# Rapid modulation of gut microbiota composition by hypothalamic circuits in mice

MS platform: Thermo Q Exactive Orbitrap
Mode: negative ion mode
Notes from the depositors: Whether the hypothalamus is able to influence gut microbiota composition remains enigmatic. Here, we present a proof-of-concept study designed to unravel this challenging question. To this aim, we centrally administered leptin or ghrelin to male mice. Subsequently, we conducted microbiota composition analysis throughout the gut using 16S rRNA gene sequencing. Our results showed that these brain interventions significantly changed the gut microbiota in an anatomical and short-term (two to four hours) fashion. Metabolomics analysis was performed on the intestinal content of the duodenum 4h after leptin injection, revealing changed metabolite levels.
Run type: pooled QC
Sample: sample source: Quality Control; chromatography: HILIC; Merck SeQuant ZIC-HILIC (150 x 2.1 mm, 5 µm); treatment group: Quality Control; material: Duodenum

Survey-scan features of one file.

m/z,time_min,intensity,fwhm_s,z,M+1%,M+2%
292.9864,18.55,2.6e4,19,-,-,-
113.0257,18.61,4.7e4,90,-,-,-
394.8907,18.61,4.5e4,106,-,-,-
149.0479,18.61,3.4e4,26,-,-,-
139.0049,18.61,2.8e4,58,-,-,-
88.0046,18.66,6.0e4,42,-,-,-
219.0148,18.66,4.5e4,35,-,-,-
209.0672,18.66,3.6e4,54,-,-,-
316.8746,18.66,3.6e4,35,-,-,-
147.0310,18.66,2.7e4,19,-,-,-
68.9958,18.71,3.5e5,29,-,-,-
206.9224,18.71,2.4e4,19,-,-,-
82.9466,18.77,5.9e4,48,-,-,-
289.0675,18.77,3.7e4,61,-,-,-
124.0415,18.77,3.4e4,26,-,-,-
248.8869,18.82,4.6e4,126,-,-,-
260.9157,18.82,3.1e4,38,-,-,-
75.0090,18.87,4.4e5,859,-,-,-
144.0313,18.87,1.4e5,22,-,-,-
142.0519,18.87,9.1e4,45,-,-,-
125.0257,18.87,5.4e4,32,-,-,-
68.9944,18.87,4.0e4,35,-,-,-
102.0205,18.93,7.5e4,68,-,-,-
165.0428,18.93,7.2e4,16,-,-,-
107.9951,18.93,7.2e4,225,-,-,-
91.0219,18.93,6.1e4,61,-,-,-
119.0362,18.93,4.6e4,38,-,-,-
158.0832,18.93,4.4e4,29,-,-,-
333.9381,18.93,4.1e4,119,-,-,-
68.9958,18.98,3.3e5,19,-,-,-
159.0674,18.98,5.1e4,51,-,-,-
201.1249,18.98,4.4e4,29,-,-,-
172.9422,18.98,3.9e4,209,-,-,-
232.1304,18.98,3.9e4,19,-,-,-
163.0745,18.98,3.4e4,16,-,-,-
90.9816,19.03,3.7e5,26,-,-,-
182.9977,19.03,8.8e4,103,-,-,-
161.8436,19.03,4.7e4,109,-,-,-
179.0572,19.03,4.5e4,26,-,-,-
98.0256,19.09,7.1e4,100,-,-,-
224.9998,19.09,5.7e4,113,-,-,-
174.0029,19.19,2.2e5,206,-,-,-
129.0570,19.19,1.8e5,981,-,-,-
181.9481,19.19,8.1e4,219,-,-,-
115.0413,19.25,7.6e4,582,-,-,-
88.9886,19.25,4.6e4,45,-,-,-
154.9973,19.25,4.1e4,109,-,-,-
195.8559,19.30,4.1e5,23,-,-,-
172.8311,19.30,3.1e5,23,-,-,-
174.8300,19.30,1.4e5,23,-,-,-
201.8486,19.30,1.1e5,19,-,-,-
182.9972,19.30,8.1e4,45,-,-,-
130.9935,19.30,4.9e4,80,-,-,-
138.8614,19.30,3.6e4,103,-,-,-
131.0475,19.30,3.1e4,26,-,-,-
197.8528,19.36,5.5e5,23,1,8,40
168.8372,19.36,4.6e5,23,-,-,-
260.9159,19.36,3.8e4,48,-,-,-
147.0310,19.36,3.8e4,29,-,-,-
316.8744,19.36,3.6e4,23,-,-,-
182.8975,19.36,3.5e4,45,-,-,-
213.9171,19.36,3.3e4,23,-,-,-
91.0273,19.41,4.4e5,45,-,-,-
316.9212,19.41,4.7e4,68,-,-,-
143.0725,19.41,3.2e4,26,-,-,-
264.9343,19.41,3.1e4,16,-,-,-
68.9958,19.46,3.7e5,19,-,-,-
168.8879,19.46,8.5e4,39,-,-,-
228.9045,19.46,3.3e4,22,-,-,-
163.0410,19.46,2.8e4,32,-,-,-
228.9992,19.52,1.7e5,122,-,-,-
224.0414,19.52,3.8e4,58,-,-,-
92.0107,19.57,8.9e4,77,-,-,-
154.9294,19.57,2.9e4,36,-,-,-
134.0506,19.62,2.7e4,55,-,-,-
68.9958,19.68,3.9e5,77,-,-,-
122.8955,19.68,1.2e5,81,-,-,-
90.9896,19.68,9.7e4,58,-,-,-
91.0222,19.68,7.5e4,29,-,-,-
182.9786,19.68,4.7e4,19,-,-,-
265.8770,19.68,4.3e4,48,-,-,-
136.9110,19.68,4.1e4,80,-,-,-
159.9663,19.68,3.2e4,84,-,-,-
214.9540,19.68,2.9e4,61,-,-,-
299.9190,19.73,3.0e4,32,-,-,-
170.8850,19.73,2.9e4,45,-,-,-
239.9041,19.79,5.1e4,64,-,-,-
92.9286,19.79,4.6e4,48,-,-,-
149.0479,19.79,4.4e4,74,-,-,-
90.9819,19.84,3.4e5,35,-,-,-
117.0571,19.84,7.0e4,112,-,-,-
145.9509,19.84,5.4e4,196,-,-,-
163.9300,19.84,3.6e4,36,-,-,-
264.9340,19.84,3.0e4,29,-,-,-
403.3069,19.84,3.0e4,48,-,-,-
248.9603,19.89,1.4e5,48,-,-,-
226.9096,19.89,8.3e4,39,-,-,-
248.8870,19.89,5.6e4,35,-,-,-
90.9116,19.89,3.7e4,35,-,-,-
159.0675,19.89,3.4e4,48,-,-,-
208.9740,19.89,3.1e4,32,-,-,-
159.8797,19.95,3.2e5,180,-,-,-
185.8665,19.95,3.0e5,116,-,-,-
243.8992,19.95,2.9e5,84,-,-,-
186.8984,19.95,1.9e5,87,-,-,-
212.8853,19.95,1.7e5,90,-,-,-
245.8947,19.95,1.0e5,77,-,-,-
91.9907,19.95,7.5e4,42,-,-,-
188.8955,19.95,6.0e4,90,-,-,-
159.9874,19.95,5.3e4,55,-,-,-
126.0210,19.95,3.8e4,23,-,-,-
62.9853,19.95,3.3e4,96,-,-,-
279.2329,19.95,2.7e4,26,-,-,-
161.8768,20.00,2.6e5,100,-,-,-
141.8690,20.00,1.2e5,109,-,-,-
143.8661,20.00,8.7e4,55,-,-,-
118.9053,20.00,6.6e4,270,-,-,-
204.9249,20.00,5.4e4,52,-,-,-
124.9852,20.00,5.2e4,225,-,-,-
148.0449,20.00,4.2e4,38,-,-,-
124.0415,20.00,3.6e4,51,-,-,-
316.9481,20.00,3.5e4,23,-,-,-
182.8975,20.00,3.4e4,42,-,-,-
257.8192,20.00,3.1e4,29,-,-,-
91.0273,20.05,4.4e5,22,-,-,-
180.9739,20.05,2.3e5,251,-,-,-
91.0227,20.05,8.9e4,22,-,-,-
343.8938,20.05,6.3e4,203,-,-,-
140.0366,20.05,4.0e4,35,-,-,-
137.0368,20.05,3.8e4,77,-,-,-
292.8960,20.05,3.7e4,29,-,-,-
255.8221,20.05,3.5e4,22,-,-,-
196.9210,20.05,3.1e4,35,-,-,-
217.9924,20.05,3.0e4,16,-,-,-
333.9382,20.05,2.9e4,19,-,-,-
231.9438,20.11,1.3e5,112,-,-,-
209.9494,20.11,4.8e4,84,-,-,-
176.8440,20.11,3.6e4,35,-,-,-
295.2277,20.11,2.9e4,29,-,-,-
90.9807,20.16,4.7e5,19,-,-,-
90.9954,20.16,1.7e5,61,-,-,-
91.0148,20.16,1.6e5,51,-,-,-
104.0363,20.16,5.7e4,52,-,-,-
238.9319,20.16,5.1e4,216,-,-,-
88.9885,20.16,4.5e4,39,-,-,-
163.8740,20.16,4.3e4,64,-,-,-
209.0673,20.16,4.2e4,80,-,-,-
119.0363,20.16,3.2e4,32,-,-,-
187.9351,20.16,2.8e4,22,-,-,-
148.9712,20.21,1.3e5,225,-,-,-
146.9840,20.21,5.2e4,87,-,-,-
235.9265,20.21,4.3e4,29,-,-,-
209.9197,20.21,3.8e4,38,-,-,-
142.9829,20.21,3.8e4,29,-,-,-
213.8837,20.27,9.1e4,16,-,-,-
215.8808,20.27,8.4e4,48,-,-,-
206.9223,20.27,5.2e4,29,-,-,-
146.9245,20.27,4.6e4,42,-,-,-
114.0209,20.27,3.7e4,45,-,-,-
154.9973,20.27,3.1e4,22,-,-,-
143.0361,20.27,3.1e4,32,-,-,-
189.9324,20.32,1.6e5,32,-,-,-
240.9024,20.32,8.9e4,19,-,-,-
91.0188,20.32,8.5e4,145,-,-,-
186.8649,20.32,7.0e4,19,-,-,-
158.0833,20.32,3.1e4,35,-,-,-
92.9754,20.37,2.9e5,708,-,-,-
257.9186,20.37,2.9e4,29,-,-,-
194.0827,20.37,2.4e4,16,-,-,-
225.9269,20.43,2.1e5,77,-,-,-
228.9991,20.43,1.7e5,48,-,-,-
127.0162,20.43,1.5e5,782,-,-,-
144.9245,20.43,4.2e4,167,-,-,-
142.0520,20.43,3.5e4,22,-,-,-
346.0567,20.43,2.5e4,29,-,-,-
389.8916,20.48,3.6e4,29,-,-,-
208.9361,20.53,1.9e5,83,-,-,-
259.9334,20.53,1.7e5,55,-,-,-
164.9283,20.53,1.7e5,51,-,-,-
310.9311,20.53,1.4e5,83,-,-,-
320.8865,20.53,8.8e4,48,-,-,-
276.9237,20.53,5.6e4,67,-,-,-
337.8766,20.53,4.3e4,35,-,-,-
235.9726,20.53,4.3e4,48,-,-,-
242.9436,20.59,4.3e5,48,-,-,-
304.9138,20.59,1.7e5,32,-,-,-
181.9184,20.59,8.3e4,48,-,-,-
372.9016,20.59,8.0e4,19,-,-,-
91.9907,20.59,7.6e4,29,-,-,-
321.9042,20.59,6.8e4,32,-,-,-
188.9726,20.59,5.1e4,35,-,-,-
375.2754,20.59,4.2e4,161,-,-,-
191.9471,20.64,4.7e5,48,-,-,-
218.9828,20.64,1.1e5,48,-,-,-
286.9694,20.64,9.0e4,29,-,-,-
229.0059,20.64,7.7e4,96,-,-,-
178.9499,20.64,7.4e4,42,-,-,-
327.9213,20.64,6.7e4,55,-,-,-
232.9150,20.64,5.5e4,48,-,-,-
388.8745,20.64,4.3e4,29,-,-,-
300.9017,20.64,4.3e4,32,-,-,-
338.8945,20.64,3.3e4,26,-,-,-
166.9254,20.69,5.9e4,74,-,-,-
96.0100,20.69,5.8e4,87,-,-,-
126.9062,20.69,5.5e4,45,-,-,-
313.9308,20.69,4.0e4,148,-,-,-
143.0724,20.69,3.1e4,39,-,-,-
142.9974,20.75,2.4e4,29,-,-,-
91.0276,20.80,4.4e5,32,-,-,-
90.9980,20.80,2.4e5,35,-,-,-
94.9726,20.86,1.1e5,507,-,-,-
286.9505,20.91,4.7e4,74,-,-,-
303.2329,20.91,3.8e4,32,-,-,-
378.9183,20.96,4.7e4,39,-,-,-
198.9081,21.02,4.3e4,13,-,-,-
394.8908,21.02,4.0e4,77,-,-,-
124.0415,21.02,3.6e4,39,-,-,-
170.8342,21.02,3.6e4,48,-,-,-
164.9580,21.07,5.4e4,77,-,-,-
130.9935,21.12,5.4e4,205,-,-,-
148.0449,21.12,4.2e4,22,-,-,-
187.8728,21.12,2.7e4,19,-,-,-
236.9537,21.18,5.1e4,225,-,-,-
90.9113,21.18,3.7e4,58,-,-,-
136.9110,21.18,3.7e4,48,-,-,-
159.0674,21.18,3.2e4,38,-,-,-
90.9937,21.23,1.8e5,71,-,-,-
145.9509,21.23,4.9e4,83,-,-,-
159.9874,21.23,4.7e4,32,-,-,-
182.9976,21.28,8.6e4,58,-,-,-
82.9465,21.28,7.4e4,39,-,-,-
166.8341,21.28,7.2e4,96,-,-,-
126.0210,21.28,3.7e4,26,-,-,-
182.8975,21.28,2.9e4,35,-,-,-
135.9220,21.28,2.7e4,32,-,-,-
168.8372,21.28,2.6e4,26,-,-,-
157.8844,21.28,2.6e4,29,-,-,-
90.9879,21.34,9.7e4,29,-,-,-
68.9958,21.39,3.5e5,58,-,-,-
303.0834,21.39,7.4e4,55,-,-,-
316.9210,21.39,5.0e4,26,-,-,-
140.0366,21.39,4.6e4,90,-,-,-
103.0410,21.44,1.1e5,434,-,-,-
161.8436,21.44,7.3e4,64,-,-,-
96.9611,21.44,6.6e4,112,-,-,-
257.8191,21.44,3.9e4,26,-,-,-
152.9970,21.44,3.1e4,48,-,-,-
229.0059,21.50,7.0e4,29,-,-,-
146.9730,21.50,6.7e4,115,-,-,-
90.9811,21.55,4.6e5,26,-,-,-
182.9973,21.55,1.2e5,83,-,-,-
238.9319,21.55,4.5e4,103,-,-,-
126.8822,21.60,5.9e4,186,-,-,-
129.0325,21.60,3.0e4,64,-,-,-
149.0477,21.66,3.3e4,26,-,-,-
181.9385,21.71,5.3e4,160,-,-,-
316.9479,21.71,3.4e4,61,-,-,-
116.9085,21.77,4.4e4,90,-,-,-
91.0277,21.82,4.1e5,32,-,-,-
195.0518,21.82,9.9e4,22,-,-,-
209.0672,21.82,4.4e4,55,-,-,-
158.0832,21.82,3.4e4,38,-,-,-
171.9873,21.82,2.8e4,13,-,-,-
286.9506,21.92,4.2e4,77,-,-,-
135.0326,21.98,4.4e5,228,-,-,-
142.0520,21.98,7.5e4,93,-,-,-
163.8739,21.98,7.0e4,39,-,-,-
157.8844,21.98,3.9e4,45,-,-,-
229.0061,22.03,6.7e4,58,-,-,-
159.9874,22.03,5.4e4,61,-,-,-
124.8923,22.03,4.9e4,144,-,-,-
248.8871,22.09,5.2e4,183,-,-,-
214.9541,22.09,3.6e4,23,-,-,-
135.9222,22.09,3.2e4,35,-,-,-
275.9059,22.14,1.0e5,109,-,-,-
265.9503,22.14,6.6e4,157,-,-,-
170.9453,22.14,5.3e4,42,-,-,-
248.9220,22.14,4.7e4,103,-,-,-
62.9853,22.14,4.0e4,93,-,-,-
135.9723,22.14,3.8e4,42,-,-,-
316.8746,22.14,2.9e4,48,-,-,-
312.0949,22.19,1.9e5,669,-,-,-
102.0205,22.19,5.2e4,42,-,-,-
128.8793,22.19,4.7e4,58,-,-,-
157.9717,22.19,3.9e4,19,-,-,-
84.0097,22.19,3.2e4,51,-,-,-
115.0161,22.25,6.1e4,141,-,-,-
240.9023,22.25,6.1e4,71,-,-,-
126.9063,22.25,4.2e4,93,-,-,-
153.0316,22.25,3.1e4,32,-,-,-
163.9300,22.25,3.0e4,58,-,-,-
187.0985,22.30,5.2e4,80,-,-,-
265.8771,22.30,5.2e4,173,-,-,-
115.0050,22.30,4.5e4,80,-,-,-
182.9977,22.35,1.1e5,42,-,-,-
90.9897,22.35,9.0e4,45,-,-,-
178.9213,22.35,6.4e4,32,-,-,-
146.9840,22.35,6.3e4,99,-,-,-
136.9110,22.35,5.6e4,90,-,-,-
142.9973,22.35,5.3e4,55,-,-,-
96.0100,22.35,5.0e4,96,-,-,-
132.0314,22.35,4.1e4,103,-,-,-
143.0362,22.35,3.1e4,29,-,-,-
90.9807,22.41,4.3e5,26,-,-,-
326.9035,22.41,9.0e4,106,-,-,-
199.8875,22.41,5.8e4,324,-,-,-
303.2329,22.41,4.5e4,125,-,-,-
126.0210,22.41,4.2e4,38,-,-,-
295.2276,22.41,3.7e4,22,-,-,-
90.0284,22.46,9.1e4,270,-,-,-
84.9437,22.46,5.1e4,87,-,-,-
194.1041,22.46,4.7e4,55,-,-,-
196.9476,22.46,3.3e4,19,-,-,-
158.8477,22.51,1.6e5,135,-,-,-
88.9886,22.51,4.8e4,160,-,-,-
182.8975,22.51,4.5e4,51,-,-,-
213.9172,22.51,4.0e4,106,-,-,-
187.9352,22.51,3.0e4,19,-,-,-
170.8342,22.57,1.9e5,29,-,-,-
188.9338,22.57,6.9e4,64,-,-,-
375.2756,22.57,4.5e4,64,-,-,-
155.0474,22.57,4.0e4,48,-,-,-
139.0049,22.57,3.6e4,93,-,-,-
172.9422,22.57,3.5e4,160,-,-,-
153.9011,22.57,3.4e4,61,-,-,-
197.8528,22.62,1.1e5,42,-,-,-
199.8506,22.62,5.7e4,39,-,-,-
299.9309,22.62,4.1e4,51,-,-,-
124.0416,22.62,3.8e4,61,-,-,-
164.0726,22.62,3.8e4,138,-,-,-
191.8629,22.62,2.7e4,26,-,-,-
122.0260,22.67,1.1e5,324,-,-,-
195.8558,22.67,1.1e5,32,-,-,-
168.8372,22.67,1.1e5,48,-,-,-
172.8311,22.67,8.4e4,29,-,-,-
91.0192,22.67,7.8e4,51,-,-,-
98.0256,22.67,6.9e4,96,-,-,-
210.8677,22.67,4.6e4,112,-,-,-
154.9973,22.67,3.9e4,67,-,-,-
292.8962,22.67,3.5e4,55,-,-,-
195.9065,22.73,3.5e4,45,-,-,-
147.9713,22.73,2.8e4,35,-,-,-
155.8753,22.73,2.5e4,29,-,-,-
229.0061,22.78,7.0e4,90,-,-,-
316.9480,22.78,4.4e4,93,-,-,-
780.3428,22.78,3.8e4,23,-,-,-
90.9804,22.84,3.6e5,13,-,-,-
182.9972,22.84,9.8e4,42,-,-,-
193.0361,22.84,4.5e4,151,-,-,-
228.9991,22.89,1.9e5,183,-,-,-
170.8849,22.89,4.0e4,71,-,-,-
68.9958,22.94,3.3e5,19,-,-,-
182.9804,22.94,8.2e4,29,-,-,-
91.0165,22.94,6.3e4,32,-,-,-
149.0479,22.94,3.1e4,55,-,-,-
121.0307,22.99,1.4e5,656,-,-,-
255.8222,22.99,6.5e4,64,-,-,-
82.9466,22.99,6.2e4,160,-,-,-
113.0258,22.99,5.0e4,29,-,-,-
127.9405,22.99,3.8e4,39,-,-,-
91.0275,23.05,4.3e5,42,-,-,-
92.9286,23.05,6.5e4,90,-,-,-
257.8192,23.05,5.5e4,58,-,-,-
144.9246,23.05,5.4e4,71,-,-,-
157.8844,23.05,3.6e4,16,-,-,-
214.9541,23.05,3.5e4,61,-,-,-
159.9874,23.10,4.1e4,64,-,-,-
142.9974,23.10,3.8e4,39,-,-,-
259.9333,23.10,3.8e4,42,-,-,-
182.8974,23.10,3.2e4,48,-,-,-
238.9319,23.16,4.3e4,42,-,-,-
146.9841,23.16,3.9e4,39,-,-,-
248.9603,23.21,1.3e5,167,-,-,-
182.9974,23.21,9.7e4,55,-,-,-
146.9731,23.21,7.5e4,141,-,-,-
289.9020,23.21,3.7e4,32,-,-,-
187.9350,23.21,3.6e4,29,-,-,-
135.9220,23.21,3.5e4,48,-,-,-
264.9342,23.21,3.4e4,80,-,-,-
255.9218,23.21,3.4e4,58,-,-,-
136.0358,23.21,2.8e4,16,-,-,-
91.0213,23.32,8.3e4,148,-,-,-
171.9873,23.32,4.5e4,32,-,-,-
90.9115,23.32,4.0e4,42,-,-,-
206.9224,23.32,3.5e4,45,-,-,-
102.0205,23.37,7.3e4,32,-,-,-
333.9380,23.37,4.3e4,48,-,-,-
313.9310,23.37,3.4e4,55,-,-,-
90.9849,23.42,7.6e4,35,-,-,-
182.9790,23.42,6.0e4,19,-,-,-
248.9219,23.42,5.1e4,51,-,-,-
240.9023,23.48,5.8e4,39,-,-,-
403.3058,23.58,3.0e4,39,-,-,-
90.9814,23.64,4.5e5,16,-,-,-
91.0282,23.64,3.9e5,32,-,-,-
68.9958,23.64,3.8e5,48,-,-,-
90.9344,23.64,7.2e4,32,-,-,-
196.9218,23.64,4.3e4,116,-,-,-
142.0520,23.64,3.9e4,67,-,-,-
209.9196,23.69,2.4e5,58,-,-,-
